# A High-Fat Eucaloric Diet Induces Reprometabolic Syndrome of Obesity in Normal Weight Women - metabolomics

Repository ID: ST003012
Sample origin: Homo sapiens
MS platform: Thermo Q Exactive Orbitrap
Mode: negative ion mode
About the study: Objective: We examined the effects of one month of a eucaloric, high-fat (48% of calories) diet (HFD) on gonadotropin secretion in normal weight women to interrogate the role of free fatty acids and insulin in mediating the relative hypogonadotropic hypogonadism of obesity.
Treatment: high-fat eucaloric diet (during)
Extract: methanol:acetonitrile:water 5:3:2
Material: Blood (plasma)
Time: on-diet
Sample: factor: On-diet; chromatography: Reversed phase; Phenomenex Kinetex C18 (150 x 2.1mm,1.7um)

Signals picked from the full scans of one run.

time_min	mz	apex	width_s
2.46	231.100	1.1e5	2
2.46	115.014	1.1e5	15
2.46	199.081	1.1e5	7
2.46	129.045	1.1e5	3
2.46	265.121	1.1e5	12
2.46	160.087	1.0e5	5
2.46	269.116	1.0e5	11
2.46	163.098	1.0e5	9
2.46	215.094	1.0e5	9
2.46	190.062	1.0e5	23
2.46	152.082	9.9e4	17
2.46	249.089	9.7e4	8
2.46	258.100	9.6e4	2
2.46	137.082	9.5e4	4
2.46	217.084	9.4e4	11
2.46	158.035	9.3e4	2
2.46	119.048	9.3e4	5
2.46	241.056	9.0e4	2
2.46	185.046	8.7e4	3
2.46	192.088	8.6e4	2
2.46	178.073	8.5e4	7
2.46	137.054	8.4e4	6
2.46	244.084	8.3e4	8
2.46	246.100	8.3e4	2
2.46	226.073	8.2e4	15
2.46	207.088	8.1e4	22
2.46	282.111	8.1e4	5
2.46	190.109	7.6e4	3
2.46	483.370	7.2e4	7
2.46	203.104	6.9e4	3
2.46	96.044	6.2e4	3
2.46	215.068	7.8e4	4
2.46	97.003	7.2e4	4
2.46	112.998	6.3e4	4
2.46	125.071	6.2e4	2
2.46	135.944	6.0e4	5
2.46	343.268	4.7e4	3
2.48	236.094	7.7e4	6
2.48	251.202	1.7e5	2
2.48	521.390	1.4e5	14
2.48	495.318	8.2e4	29
2.49	492.282	1.8e5	22
2.49	122.032	6.6e4	8
2.49	467.322	6.2e4	2
2.49	340.204	5.8e4	2
2.49	844.608	4.5e4	2
2.49	117.054	5.7e4	2
2.50	528.256	6.0e4	8
2.50	431.319	5.5e4	4
2.51	77.258	1.5e5	2
2.51	582.379	6.6e4	5
2.51	187.097	2.6e5	3
2.51	135.038	5.5e4	3
2.52	100.998	4.0e5	2
2.52	106.036	1.9e5	2
2.52	97.003	7.6e4	8
2.52	291.112	5.5e4	3
2.53	517.390	8.1e4	2
2.53	389.258	1.0e5	18
2.53	465.359	9.4e4	9
2.53	437.328	9.2e4	3
2.53	161.913	6.8e4	3
2.54	526.203	1.4e5	22
2.54	481.303	1.0e5	29
2.54	208.062	6.3e4	5
2.54	215.068	5.9e4	4
2.54	105.018	5.5e4	5
2.55	509.384	9.5e4	3
2.55	239.202	2.2e5	3
2.55	389.283	1.4e5	12
2.55	305.127	9.3e4	4
2.55	489.359	9.3e4	6
2.55	147.055	7.7e4	6
2.55	188.082	6.3e4	2
2.55	527.202	6.0e4	5
2.55	267.100	5.9e4	5
2.55	340.204	5.0e4	3
2.56	147.030	1.6e5	5
2.56	218.104	1.6e5	2
2.56	93.027	1.1e5	23
2.56	446.242	1.0e5	23
2.56	169.061	8.8e4	6
2.56	141.066	8.6e4	30
2.56	94.028	8.4e4	7
2.56	392.320	7.2e4	11
2.56	185.057	7.2e4	4
2.56	172.051	6.5e4	4
2.56	135.894	6.3e4	10
2.56	226.093	5.9e4	4
2.56	117.054	5.5e4	3
2.56	313.239	1.1e5	3
2.56	231.100	9.2e4	1
2.56	173.065	8.5e4	9
2.56	240.089	7.6e4	4
2.56	246.100	7.5e4	7
2.56	213.078	7.1e4	2
2.56	285.244	6.9e4	1
2.56	123.030	6.7e4	10
2.56	231.089	6.4e4	6
2.56	270.111	6.0e4	6
2.56	137.082	5.9e4	4
2.56	155.045	5.5e4	6
2.56	85.028	5.4e4	10
2.56	124.058	5.1e4	3
2.57	157.086	1.6e5	3
2.57	347.263	7.5e4	21
2.57	443.317	9.5e4	5
2.58	672.353	6.1e4	3
2.58	96.066	4.5e4	6
2.59	373.278	5.8e4	15
2.59	413.291	8.1e4	2
2.59	728.553	7.0e4	8
2.60	311.296	2.9e5	4
2.60	389.344	8.1e4	4
2.60	474.388	7.1e4	3
2.60	463.344	6.4e4	3
2.60	387.294	9.2e4	38
2.60	717.528	5.3e4	2
2.61	127.014	5.4e4	5
2.62	197.083	2.2e5	2
2.62	254.116	2.1e5	2
2.62	253.121	2.1e5	1
2.62	122.071	2.1e5	2
2.62	215.105	2.0e5	2
2.62	280.132	1.6e5	5
2.62	195.067	1.6e5	1
2.62	242.116	1.3e5	2
2.62	145.059	1.2e5	3
2.62	229.121	1.2e5	2
2.62	249.089	1.2e5	3
2.62	119.048	1.1e5	2
2.62	231.100	1.1e5	3
2.62	185.057	9.2e4	6
2.62	291.112	9.2e4	8
2.62	250.085	8.6e4	8
2.62	240.089	8.3e4	2
2.62	164.057	7.7e4	2
2.62	244.084	7.5e4	5
2.62	258.100	6.7e4	3
2.62	147.055	6.3e4	2
2.62	169.061	6.1e4	6
2.62	162.086	5.6e4	4
2.62	148.087	5.4e4	4
2.62	163.098	5.3e4	2
2.62	77.013	5.2e4	4
2.62	197.057	9.9e4	17
2.62	213.078	7.1e4	3
2.62	375.262	5.2e4	12
2.62	174.886	5.2e4	3
2.62	337.312	4.5e4	3
2.63	194.905	6.0e4	7
2.63	419.318	5.7e4	5
2.64	295.189	2.6e5	2
2.64	635.475	2.1e5	2
2.64	323.190	1.4e5	2
2.64	309.205	1.0e5	2
2.64	215.010	8.8e4	29
2.64	273.207	1.6e5	2
2.64	84.020	4.9e4	3
2.64	536.405	4.7e4	3
2.65	305.198	8.9e4	2
2.65	844.607	7.8e4	6
2.65	831.676	5.8e4	2
2.65	353.343	5.5e4	2
2.65	168.077	4.6e4	3
2.66	764.547	6.1e4	3
2.66	421.300	5.8e4	5
2.66	583.513	1.4e5	3
2.66	465.359	1.2e5	6
2.66	299.223	7.8e4	3
2.67	511.401	5.8e4	4
2.67	313.079	1.1e5	4
2.67	439.343	7.4e4	4
2.67	321.205	6.5e4	2
2.67	340.204	6.3e4	2
2.67	248.080	6.0e4	8
2.67	124.058	5.2e4	3
2.67	139.070	4.6e4	2
2.68	90.008	4.0e5	2
2.68	239.060	3.0e5	2
2.68	100.998	2.2e5	2
2.68	113.071	4.3e4	3
2.69	201.906	1.1e5	19
2.71	173.057	1.2e5	5
2.71	421.333	1.1e5	5
2.71	205.966	1.0e5	4
2.71	145.059	9.1e4	3
2.71	207.088	9.1e4	7
2.71	293.127	8.3e4	4
2.71	246.100	8.2e4	5
2.71	135.894	6.8e4	3
2.71	340.204	6.7e4	2
2.71	245.116	6.5e4	2
2.71	269.116	6.1e4	2
2.71	216.853	3.3e5	19
2.71	375.221	3.0e5	2
2.71	329.249	2.6e5	2
2.71	361.237	2.3e5	2
2.71	687.507	2.1e5	2
2.71	160.934	1.9e5	15
2.71	392.283	1.7e5	9
2.71	419.152	1.0e5	2
2.71	671.298	8.3e4	2
2.71	69.808	8.0e4	1
2.71	615.361	6.6e4	7
2.71	189.041	5.8e4	3
2.72	100.932	2.8e5	43
2.72	249.089	9.8e4	3
2.72	282.111	8.3e4	5
2.72	263.105	7.9e4	3
2.72	268.132	7.6e4	3
2.72	240.089	7.4e4	6
2.72	213.078	6.8e4	5
2.72	457.317	6.3e4	1
2.72	226.093	6.2e4	4
2.72	463.344	1.3e5	3
2.72	753.626	6.8e4	2
2.73	445.333	4.1e5	5
2.73	141.066	7.0e4	6
2.73	717.528	5.8e4	7
2.73	117.054	6.1e4	3
2.74	579.358	2.7e5	38
2.74	687.579	2.2e5	28
2.74	136.890	1.7e5	9
2.74	536.381	1.3e5	14
2.74	217.854	8.9e4	15
2.74	393.287	5.9e4	4
2.74	103.039	8.5e4	22
2.74	831.677	6.9e4	5
2.74	613.329	6.0e4	3
2.76	372.294	4.6e4	3
2.76	465.308	6.8e4	9
2.76	77.013	5.9e4	5
2.76	853.575	5.6e4	4
2.77	102.955	9.0e4	10
2.77	106.036	1.9e5	5
2.77	265.121	1.2e5	2
2.77	173.065	1.1e5	11
2.77	205.966	9.3e4	4
2.77	147.075	8.7e4	8
2.77	236.094	8.7e4	8
2.77	270.111	6.6e4	2
2.77	141.029	6.4e4	3
2.77	177.041	6.3e4	12
2.77	124.058	5.9e4	3
2.79	287.223	5.8e4	1
2.79	571.513	2.0e5	2
2.79	299.259	1.6e5	10
2.79	309.205	7.6e4	1
2.80	375.274	1.4e5	17
2.80	688.582	1.3e5	32
2.80	256.846	1.0e5	20
2.80	269.249	7.9e4	13
2.80	517.390	7.8e4	6
2.80	129.029	5.6e4	5
2.80	323.221	4.8e4	3
2.80	535.352	4.4e4	5
2.81	871.691	5.8e4	3
2.81	669.299	4.6e4	3
2.81	282.111	8.5e4	5
2.82	146.965	1.3e5	16
2.82	147.055	1.1e5	6
2.82	145.059	1.0e5	6
2.82	246.100	1.0e5	5
2.82	269.116	8.5e4	6
2.82	253.084	8.4e4	2
2.82	268.132	8.2e4	3
2.82	276.100	8.1e4	2
2.82	185.046	7.9e4	8
2.82	108.046	7.7e4	3
2.82	123.038	7.4e4	2
2.82	168.077	7.4e4	4
2.82	238.110	6.7e4	3
2.82	378.293	1.7e5	25
2.82	389.344	9.8e4	3
2.82	161.913	8.8e4	23
2.82	375.326	5.7e4	8
2.83	415.307	1.7e5	2
2.83	805.580	7.4e4	5
2.83	93.044	1.6e5	8
2.83	92.032	1.4e5	3
2.83	151.070	8.9e4	11
2.83	207.088	8.7e4	8
2.83	174.086	7.9e4	11
2.83	162.086	7.6e4	5
2.83	135.038	6.6e4	7
2.83	192.088	6.5e4	10
2.83	190.109	5.7e4	3
2.84	141.029	6.0e4	2
2.86	818.592	2.9e5	16
2.86	403.325	2.0e5	28
2.86	582.379	1.0e5	20
2.86	844.608	8.7e4	16
2.86	830.593	6.1e4	4
2.87	331.265	3.0e5	2
2.87	509.362	1.4e5	10
2.87	820.608	1.3e5	13
2.87	614.359	1.3e5	14
2.87	97.328	1.0e5	47
2.87	414.305	1.0e5	8
2.87	248.080	8.9e4	9
2.87	194.905	8.3e4	16
2.87	101.023	6.5e4	4
2.87	890.593	2.9e5	18
2.87	701.537	1.5e5	22
2.87	785.671	1.5e5	11
2.87	594.376	1.3e5	9
2.87	617.483	1.2e5	12
2.87	587.340	1.1e5	10
2.87	806.592	9.0e4	17
2.87	109.003	7.2e4	9
2.87	826.561	6.8e4	19
2.87	96.066	6.7e4	15
2.87	842.591	6.6e4	7
2.87	93.824	6.3e4	25
2.87	840.534	5.7e4	8
2.88	392.310	2.8e5	37
2.88	415.322	1.4e5	3
2.88	717.528	1.0e5	22
2.88	764.547	8.7e4	14
2.88	92.032	1.3e5	2
2.88	192.088	9.6e4	4
2.88	867.590	8.4e4	23
2.88	108.046	8.0e4	3
2.88	821.611	7.2e4	8
2.88	108.032	7.1e4	2
2.88	780.574	6.7e4	11
2.88	330.292	6.6e4	6
2.89	149.054	1.0e5	9
2.89	765.555	9.5e4	10
2.89	172.051	8.8e4	10
2.89	94.028	8.5e4	14
2.89	203.105	8.5e4	3
2.89	290.116	8.5e4	2
2.89	77.013	8.3e4	4
2.89	169.061	6.9e4	2
2.89	162.086	6.7e4	1
2.89	611.330	3.5e5	27
2.89	228.089	2.4e5	12
2.89	197.083	2.0e5	2
2.89	728.552	1.6e5	20
2.89	242.105	1.6e5	20
2.89	213.078	9.4e4	8
2.89	178.073	9.0e4	10
2.89	267.100	7.7e4	4
2.89	140.939	7.3e4	3
2.89	230.068	6.3e4	3
2.89	258.100	5.9e4	4
2.90	389.331	1.8e5	7
2.90	922.493	1.1e5	12
2.90	122.032	8.2e4	22
2.90	748.529	7.1e4	6
2.91	451.326	1.3e5	6
2.91	137.071	9.4e4	18
2.91	227.069	8.9e4	9
2.91	206.068	6.8e4	4
2.91	220.084	6.7e4	3
2.91	597.369	3.9e5	17
2.91	750.546	3.6e5	18
2.91	389.283	2.4e5	9
2.91	534.355	2.4e5	11
2.91	778.561	2.3e5	20
2.91	716.525	2.2e5	15
2.91	158.975	1.7e5	28
2.91	375.269	1.6e5	35
2.91	389.289	1.6e5	2
2.91	277.185	1.2e5	7
2.91	389.344	1.0e5	2
2.91	112.998	1.0e5	7
2.91	392.320	9.9e4	13
2.91	672.353	8.8e4	20
2.91	451.292	8.0e4	15
2.91	131.009	7.8e4	5
2.91	305.198	7.6e4	14
2.91	136.014	7.1e4	8
2.91	313.079	7.1e4	5
2.91	186.041	6.7e4	3
2.91	100.925	6.0e4	3
2.91	129.091	5.7e4	3
2.92	612.332	1.5e5	19
2.92	341.270	1.4e5	2
2.92	657.336	1.1e5	10
2.93	168.077	6.3e4	4
2.93	329.289	3.5e5	12
2.93	362.287	1.7e5	8
2.93	268.096	1.0e5	5
2.93	367.359	9.2e4	6
2.93	108.032	7.8e4	2
2.93	169.061	6.2e4	2
2.93	465.308	5.5e4	3
2.93	142.019	5.5e4	3
2.94	861.550	8.6e4	4
2.94	702.543	8.2e4	4
2.95	474.389	6.5e4	2
2.95	116.923	4.2e5	10
2.95	700.530	2.4e5	19
2.95	778.570	1.7e5	13
2.95	447.349	1.4e5	10
2.95	591.464	1.0e5	3
2.95	375.314	9.9e4	30
